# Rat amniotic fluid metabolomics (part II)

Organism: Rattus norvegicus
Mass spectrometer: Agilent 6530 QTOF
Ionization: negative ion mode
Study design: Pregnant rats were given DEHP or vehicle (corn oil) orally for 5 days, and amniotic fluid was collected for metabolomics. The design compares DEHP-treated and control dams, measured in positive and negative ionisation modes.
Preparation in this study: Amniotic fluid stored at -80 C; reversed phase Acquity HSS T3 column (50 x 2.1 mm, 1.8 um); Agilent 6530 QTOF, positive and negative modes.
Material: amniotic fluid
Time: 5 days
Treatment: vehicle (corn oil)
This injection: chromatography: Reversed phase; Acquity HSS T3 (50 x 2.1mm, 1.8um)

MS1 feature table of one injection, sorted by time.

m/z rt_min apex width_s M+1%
175.959 0.28 1.1e3 14 -
238.930 0.40 9.2e2 7 -
178.975 0.42 1.3e3 4 -
957.969 0.45 1.2e3 12 -
265.851 0.47 1.4e3 3 -
221.844 0.47 9.8e2 3 -
259.816 0.47 9.5e2 3 -
158.847 0.47 9.1e2 3 -
288.936 0.48 3.7e3 3 -
164.835 0.48 3.3e3 3 -
255.821 0.48 2.8e3 3 -
257.818 0.48 2.3e3 3 -
208.960 0.48 1.5e3 3 -
207.836 0.48 1.4e3 3 -
219.846 0.48 1.3e3 2 -
168.836 0.48 2.3e3 3 -
402.916 0.48 1.9e3 2 -
205.839 0.48 1.7e3 3 -
252.902 0.48 1.7e3 2 -
526.888 0.48 1.2e3 3 -
104.959 0.48 1.0e3 3 -
263.931 0.49 4.5e3 3 -
390.926 0.49 4.2e3 3 -
170.833 0.49 3.6e3 3 -
500.917 0.49 3.6e3 4 50
246.959 0.49 3.5e3 2 -
454.926 0.49 3.5e3 5 -
376.909 0.49 3.4e3 2 -
323.941 0.49 2.8e3 3 -
172.830 0.49 2.6e3 3 -
392.916 0.49 2.4e3 2 -
426.929 0.49 2.3e3 3 35
244.963 0.49 2.1e3 3 -
456.924 0.49 1.8e3 2 -
455.929 0.49 1.7e3 2 -
458.907 0.49 1.7e3 3 -
542.906 0.49 1.5e3 2 -
391.922 0.49 1.5e3 2 -
330.918 0.49 1.4e3 3 -
540.912 0.49 1.2e3 2 -
170.867 0.50 4.2e3 3 -
487.040 0.50 3.2e3 2 -
216.937 0.50 3.1e3 4 -
342.945 0.50 2.8e3 2 -
341.947 0.50 2.7e3 3 -
172.863 0.50 2.5e3 3 -
225.898 0.50 1.1e3 3 -
476.923 0.51 5.1e3 2 -
245.062 0.51 1.7e3 3 -
631.130 0.52 4.1e3 2 -
699.116 0.52 3.9e3 2 -
432.927 0.52 3.0e3 2 -
313.050 0.52 2.0e3 2 -
906.849 0.53 2.6e3 2 -
582.879 0.53 1.4e3 3 -
650.867 0.53 1.3e3 2 -
562.900 0.53 1.2e3 2 -
514.891 0.53 1.1e3 3 -
332.922 0.53 4.6e3 2 -
704.970 0.53 3.9e3 2 -
335.044 0.53 3.6e3 3 -
471.019 0.53 3.2e3 2 -
403.032 0.53 3.2e3 3 -
568.995 0.53 3.1e3 2 -
267.056 0.53 2.7e3 3 -
742.967 0.53 2.6e3 2 -
501.009 0.53 2.3e3 2 -
365.031 0.53 1.7e3 4 -
264.934 0.54 3.0e3 2 -
718.852 0.55 1.8e3 3 -
375.138 0.56 4.4e3 3 -
617.247 0.56 3.5e3 2 -
216.937 0.56 3.2e3 2 -
443.130 0.56 1.6e3 4 -
272.794 0.57 5.2e3 3 -
570.620 0.57 4.8e3 3 -
520.691 0.57 4.6e3 3 -
452.705 0.57 4.5e3 3 -
454.702 0.57 4.4e3 3 -
394.747 0.57 4.4e3 3 -
212.839 0.57 4.3e3 3 -
131.081 0.57 3.8e3 4 -
522.690 0.57 3.7e3 3 -
282.822 0.57 3.5e3 3 -
154.881 0.57 3.5e3 3 -
512.662 0.57 3.4e3 3 -
572.617 0.57 3.2e3 3 -
510.665 0.57 3.1e3 3 -
460.738 0.57 3.1e3 3 -
324.763 0.57 3.1e3 3 -
814.484 0.57 2.7e3 2 -
456.700 0.57 2.6e3 3 -
340.782 0.57 2.3e3 3 -
392.750 0.57 2.3e3 3 -
466.726 0.57 2.3e3 3 -
328.755 0.58 4.3e3 3 -
568.624 0.58 3.1e3 3 -
396.744 0.58 3.0e3 3 -
191.994 0.58 2.3e3 3 -
284.775 0.58 2.1e3 2 -
640.604 0.58 1.7e3 3 -
794.417 0.61 4.5e3 4 -
869.531 0.63 1.9e3 4 -
282.775 0.63 1.8e3 4 -
281.957 0.65 4.9e3 3 -
161.043 0.65 3.5e3 5 -
957.971 0.65 3.5e3 9 27
164.836 0.65 2.8e3 2 -
324.093 0.66 5.0e3 2 -
369.116 0.66 4.9e3 3 -
278.056 0.66 4.2e3 2 -
285.083 0.66 4.2e3 3 -
188.104 0.66 4.1e3 3 -
287.053 0.66 4.1e3 3 -
376.106 0.66 3.8e3 2 -
161.009 0.66 3.6e3 5 -
103.005 0.66 3.6e3 3 -
187.105 0.66 3.6e3 3 -
479.120 0.66 3.6e3 2 -
632.206 0.66 3.2e3 3 28
329.108 0.66 3.2e3 3 -
162.978 0.66 3.1e3 2 -
295.057 0.66 2.9e3 2 -
597.097 0.66 2.3e3 2 -
181.045 0.66 2.3e3 4 -
207.004 0.66 2.3e3 4 -
437.041 0.66 2.2e3 3 -
302.028 0.66 2.2e3 3 -
88.981 0.66 2.1e3 2 -
580.165 0.66 1.4e3 2 -
164.976 0.66 1.3e3 2 -
221.068 0.66 1.2e3 2 -
240.064 0.67 5.1e3 2 -
201.991 0.67 3.3e3 2 -
134.893 0.67 2.6e3 6 -
176.994 0.67 2.4e3 4 -
188.052 0.67 2.2e3 4 -
731.193 0.67 1.6e3 2 -
690.165 0.67 1.5e3 2 -
269.962 0.68 4.8e3 3 -
982.992 0.68 2.5e3 11 -
122.986 0.68 2.3e3 3 -
169.021 0.68 2.1e3 3 -
673.230 0.68 1.9e3 4 -
160.061 0.68 1.7e3 2 -
387.879 0.68 1.7e3 4 -
158.045 0.68 1.6e3 6 -
99.010 0.68 1.3e3 3 -
136.887 0.68 1.2e3 5 -
202.926 0.68 4.4e3 4 -
57.035 0.68 1.3e3 3 -
426.012 0.70 2.3e3 3 -
584.735 0.70 1.8e3 4 -
564.910 0.71 4.6e3 2 -
508.949 0.71 4.5e3 2 -
193.815 0.71 4.0e3 5 -
381.009 0.71 3.7e3 3 -
408.860 0.71 3.3e3 5 -
446.833 0.71 3.2e3 4 -
468.813 0.71 3.1e3 4 -
286.933 0.71 3.0e3 6 -
444.834 0.71 2.7e3 4 -
317.883 0.71 2.7e3 3 -
442.985 0.71 2.6e3 3 -
466.819 0.71 2.5e3 4 -
198.806 0.71 2.4e3 2 -
464.966 0.71 2.4e3 3 -
586.891 0.71 2.3e3 2 -
73.040 0.71 2.0e3 3 -
742.941 0.71 1.9e3 2 -
622.868 0.71 1.7e3 2 -
528.932 0.71 1.5e3 3 -
524.778 0.71 1.2e3 4 -
233.993 0.71 1.1e3 3 -
409.055 0.71 1.0e3 2 -
642.692 0.71 9.6e2 4 -
315.887 0.72 4.0e3 4 -
279.906 0.72 2.9e3 3 -
353.859 0.72 2.6e3 2 -
474.034 0.72 2.5e3 3 -
382.947 0.72 1.3e3 4 -
360.029 0.72 1.2e3 4 -
844.870 0.72 1.0e3 2 -
369.014 0.72 1.0e3 3 -
432.999 0.72 9.2e2 2 -
566.903 0.73 3.0e3 4 -
134.888 0.73 2.2e3 5 -
176.029 0.73 1.4e3 2 -
546.957 0.73 1.3e3 3 -
316.885 0.73 1.0e3 5 -
282.008 0.73 3.8e3 4 -
339.964 0.73 1.5e3 4 -
517.992 0.73 1.1e3 3 -
644.691 0.73 9.3e2 4 -
328.755 0.74 2.3e3 4 -
194.986 0.74 1.7e3 4 -
151.006 0.74 1.6e3 3 -
288.981 0.74 1.4e3 5 -
117.073 0.74 9.1e2 3 -
160.841 0.75 4.4e3 4 -
205.839 0.75 2.1e3 2 -
186.980 0.75 1.7e3 3 -
257.819 0.75 1.1e3 3 -
159.029 0.75 1.1e3 6 -
323.916 0.75 1.0e3 5 -
265.957 0.75 1.0e3 3 -
153.867 0.75 9.5e2 4 -
502.635 0.75 9.1e2 3 -
206.001 0.76 4.6e3 5 -
184.020 0.76 4.1e3 3 -
124.007 0.76 2.0e3 10 -
234.859 0.76 1.8e3 5 -
263.962 0.76 1.7e3 3 -
208.000 0.76 1.7e3 3 -
236.856 0.76 1.4e3 5 -
160.960 0.76 1.3e3 4 -
102.957 0.76 1.2e3 2 -
294.813 0.76 1.1e3 4 -
292.821 0.76 1.1e3 4 -
176.898 0.76 9.5e2 4 -
255.821 0.76 9.3e2 4 -
176.023 0.77 1.5e3 3 -
150.042 0.77 1.2e3 4 -
226.995 0.78 4.7e3 5 10
215.885 0.78 3.2e3 3 -
283.064 0.78 1.9e3 5 -
207.049 0.78 1.7e3 7 -
225.972 0.78 1.3e3 3 -
162.967 0.78 1.1e3 2 -
320.858 0.78 1.1e3 3 -
206.940 0.78 4.0e3 3 -
223.973 0.78 3.6e3 3 -
115.005 0.78 3.6e3 3 -
103.003 0.78 3.6e3 5 -
318.955 0.78 2.6e3 3 -
262.899 0.78 2.4e3 2 -
122.025 0.78 2.4e3 4 -
143.032 0.78 1.8e3 4 -
322.857 0.78 1.3e3 2 -
256.980 0.78 1.3e3 5 -
328.106 0.79 4.5e3 4 -
252.981 0.79 2.7e3 10 -
103.004 0.79 2.5e3 6 -
253.091 0.79 2.2e3 4 -
245.954 0.79 2.0e3 3 -
230.960 0.79 1.3e3 5 -
303.032 0.80 4.4e3 5 18
371.010 0.80 3.6e3 3 -
267.070 0.80 3.4e3 5 -
381.038 0.80 2.8e3 3 -
326.986 0.80 2.8e3 4 -
425.065 0.80 2.2e3 5 -
247.045 0.80 2.2e3 3 -
363.104 0.80 1.5e3 2 -
251.076 0.80 1.2e3 7 -
177.034 0.80 1.1e3 4 -
364.999 0.80 1.1e3 5 -
274.954 0.80 1.1e3 6 -
330.993 0.80 9.6e2 5 -
185.014 0.80 9.5e2 9 -
254.982 0.81 3.6e3 7 -
375.020 0.81 1.4e3 4 -
162.961 0.81 1.3e3 3 -
419.045 0.81 1.2e3 5 -
271.089 0.81 1.1e3 7 -
307.940 0.81 1.1e3 6 -
291.061 0.81 9.6e2 3 -
350.107 0.82 4.0e3 7 17
231.963 0.82 3.0e3 3 -
263.011 0.82 1.8e3 6 -
303.919 0.82 1.7e3 4 -
673.230 0.82 1.6e3 5 -
365.992 0.82 1.4e3 6 -
412.012 0.82 1.3e3 5 -
134.865 0.82 1.3e3 11 -
388.097 0.82 1.2e3 10 -
304.935 0.82 1.1e3 4 -
126.018 0.83 4.1e3 12 -
359.992 0.83 1.9e3 5 -
444.997 0.83 1.7e3 3 -
327.929 0.83 1.7e3 6 -
306.940 0.83 1.4e3 3 -
454.937 0.83 1.4e3 3 -
324.025 0.83 1.1e3 5 -
371.117 0.83 1.1e3 4 -
171.008 0.83 9.6e2 6 -
342.044 0.83 4.8e3 8 -
346.051 0.83 3.1e3 3 -
286.056 0.83 2.5e3 3 -
449.023 0.83 2.5e3 4 -
295.052 0.83 1.9e3 4 -
355.965 0.83 1.7e3 3 -
546.002 0.83 1.6e3 3 -
290.877 0.83 1.5e3 3 -
405.016 0.83 1.4e3 4 -
451.034 0.83 1.4e3 5 -
452.940 0.83 1.4e3 6 -
129.141 0.83 1.3e3 4 -
548.001 0.83 1.3e3 2 -
204.084 0.83 1.0e3 7 -
506.980 0.83 1.0e3 6 -
245.951 0.84 3.4e3 4 -
347.052 0.84 2.6e3 3 -
306.031 0.84 2.1e3 2 -
341.038 0.84 1.9e3 6 -
69.034 0.84 1.7e3 3 -
482.117 0.84 1.5e3 4 -
85.029 0.84 1.4e3 9 -
275.057 0.84 1.0e3 5 -
291.992 0.84 9.4e2 4 -
192.028 0.85 4.1e3 3 -
389.053 0.85 3.7e3 5 -
305.941 0.85 3.1e3 6 -
68.996 0.85 2.9e3 7 -
349.125 0.85 2.2e3 2 -
277.071 0.85 2.0e3 6 -
196.025 0.85 2.0e3 4 -
301.912 0.85 2.0e3 5 -
248.982 0.85 1.9e3 6 -
134.044 0.85 1.2e3 3 -
385.884 0.85 9.3e2 5 -
221.072 0.86 1.5e3 3 -
443.098 0.86 1.2e3 4 -
203.052 0.87 2.9e3 3 -
331.093 0.87 2.7e3 5 -
88.041 0.87 2.0e3 5 -
270.090 0.87 2.0e3 5 -
343.047 0.87 1.1e3 6 -
256.057 0.88 3.8e3 5 -
374.118 0.88 3.6e3 6 22
154.918 0.88 3.5e3 9 -
229.047 0.88 3.0e3 3 -
199.032 0.88 2.3e3 5 -
357.970 0.88 1.8e3 7 -
216.908 0.88 1.2e3 8 -
215.162 0.88 1.2e3 6 -
212.875 0.88 1.0e3 7 -
176.004 0.88 9.9e2 6 -
101.024 0.88 4.3e3 7 -
165.039 0.88 2.5e3 5 -
204.950 0.88 2.2e3 2 -
360.127 0.88 1.9e3 7 -
270.959 0.88 1.3e3 6 -
132.867 0.88 1.2e3 16 -
353.944 0.88 1.2e3 6 -
400.008 0.88 1.1e3 6 -
234.860 0.88 1.0e3 5 -
146.080 0.89 4.9e3 4 -
187.104 0.89 4.3e3 3 -
302.046 0.89 3.3e3 6 -
202.973 0.89 2.3e3 4 -
379.098 0.89 2.0e3 5 -
479.115 0.89 1.7e3 6 -
321.061 0.89 1.4e3 6 -
197.019 0.89 1.1e3 4 -
223.080 0.89 1.0e3 4 -
116.034 0.90 3.4e3 9 -
177.041 0.90 1.9e3 5 -
426.149 0.90 1.4e3 5 -
289.067 0.90 1.4e3 4 -
163.059 0.91 2.9e3 7 -
206.003 0.91 2.5e3 6 -
137.033 0.91 1.6e3 7 -
180.992 0.91 1.5e3 3 -
291.082 0.91 1.4e3 4 -
418.032 0.91 1.1e3 7 -
208.001 0.91 1.0e3 5 -
96.960 0.92 3.1e3 13 -
316.110 0.92 2.3e3 3 -
335.105 0.92 2.1e3 4 -
150.039 0.92 1.7e3 5 -
295.984 0.93 3.3e3 6 -
166.048 0.93 2.8e3 4 -
264.057 0.93 2.7e3 6 -
257.027 0.93 2.0e3 3 -
192.072 0.93 1.2e3 2 -
287.055 0.93 1.9e3 4 -
306.011 0.93 1.6e3 5 -
159.029 0.93 1.6e3 6 -
379.972 0.93 1.3e3 7 -
147.090 0.93 1.2e3 3 -
285.073 0.94 2.8e3 2 -
360.067 0.94 2.6e3 4 -
71.014 0.94 2.2e3 3 -
381.036 0.94 1.4e3 4 -
147.986 0.94 1.3e3 3 -
261.064 0.94 1.1e3 5 -
267.990 0.94 9.2e2 4 -
146.005 0.97 5.0e3 2 -
268.983 0.97 3.7e3 2 -
181.026 0.97 2.8e3 2 -
217.995 0.97 2.6e3 2 -
299.973 0.97 2.3e3 2 -
243.925 0.97 2.3e3 2 -
92.892 0.97 1.9e3 2 -
164.998 0.97 1.7e3 2 -
231.927 0.97 1.6e3 5 -
69.002 0.97 1.6e3 2 -
231.020 0.97 1.4e3 2 -
411.990 0.97 1.4e3 2 -
